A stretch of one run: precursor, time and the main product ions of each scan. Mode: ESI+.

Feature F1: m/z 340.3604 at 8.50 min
m/z	intensidade
88.078	677
111.080	314
120.053	331
162.911	298
184.893	579
188.118	281
190.903	645
212.203	364
236.214	529
243.900	413
245.230	281
254.248	298
279.123	397
324.009	380
337.927	463
338.110	2297
338.337	694
340.362	10000

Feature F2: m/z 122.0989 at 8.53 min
m/z	intensidade
121.031	2325
121.969	7363
122.071	5967
122.096	10000

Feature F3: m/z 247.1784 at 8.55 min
m/z	intensidade
107.065	539
124.058	478
124.088	10000
125.093	647
206.140	1140

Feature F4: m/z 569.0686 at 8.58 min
m/z	intensidade
117.092	5537
137.131	6768
175.128	5229
212.005	4153
226.954	9077
233.173	3845
265.090	5537
288.949	4460
300.002	5537
300.296	9229
311.314	4614
313.203	10000
336.924	4307
400.203	4307
468.318	5693
527.375	4153
553.423	6460
569.068	3999

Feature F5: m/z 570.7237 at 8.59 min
m/z	intensidade
87.044	993
152.003	739
157.123	854
175.130	1132
184.898	1155
226.953	1593
244.168	646
248.155	854
267.116	646
273.188	970
287.260	739
331.237	1085
369.755	762
432.497	693
447.296	854
568.426	739
568.572	1224
570.725	10000

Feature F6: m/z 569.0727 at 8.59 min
m/z	intensidade
81.031	5913
87.043	7183
117.088	5352
162.056	4507
184.892	9717
186.124	10000
216.935	5352
223.150	4648
226.948	7744
248.169	5068
281.311	4226
313.202	5635
331.233	4929
362.936	5068
380.753	4226
460.297	6621
538.706	5635
567.379	6763

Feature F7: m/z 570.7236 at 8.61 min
m/z	intensidade
81.031	841
117.089	759
152.011	421
184.892	444
186.125	1426
234.039	409
244.168	853
248.171	467
248.882	374
256.297	385
267.167	409
291.209	502
371.241	432
402.279	456
436.797	643
551.378	526
568.574	526
570.723	10000

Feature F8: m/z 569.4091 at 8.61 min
m/z	intensidade
85.065	6143
117.092	7368
157.113	5264
175.131	5439
194.092	6143
215.148	10000
244.175	6143
287.200	8770
300.262	7720
300.292	5439
313.195	7720
331.223	10000
342.222	5615
424.745	7017
505.335	9121
531.819	5967
544.831	5615
552.778	5791

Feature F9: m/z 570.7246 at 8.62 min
m/z	intensidade
97.064	457
117.091	2072
123.080	483
186.128	572
200.958	508
215.148	1181
291.216	470
305.875	457
311.222	483
353.806	610
354.307	457
427.323	622
487.325	496
496.340	749
525.351	699
557.193	712
568.565	585
570.722	10000

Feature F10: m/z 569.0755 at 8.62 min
m/z	intensidade
90.977	3896
99.091	4546
157.114	5713
175.129	4155
186.129	7271
200.958	4417
215.147	5195
226.953	6235
247.834	7920
273.189	8442
299.861	4417
306.213	6753
401.333	4417
428.966	4675
439.297	4417
564.060	5586
565.396	10000
566.631	4285

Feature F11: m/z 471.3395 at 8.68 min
m/z	intensidade
83.083	4284
90.980	5179
169.044	6963
184.887	5000
191.009	8216
200.957	9821
216.070	4821
232.904	4284
235.134	4821
249.065	5179
250.870	5000
284.809	10000
288.193	6784
289.971	5179
336.941	4821
405.692	6605
468.339	4463
469.372	6071

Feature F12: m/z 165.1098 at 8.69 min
m/z	intensidade
83.060	637
84.046	751
107.060	500
124.088	10000
125.092	762
148.088	1912
149.076	751

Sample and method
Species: Homo sapiens
Mass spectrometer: impact
Clinical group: healthy
Method: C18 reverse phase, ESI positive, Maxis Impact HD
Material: feces
Time: day 24
Extract: ethanol-water (9:1)
Data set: Malawi Legume Study
Keywords: Stool, metabolomics
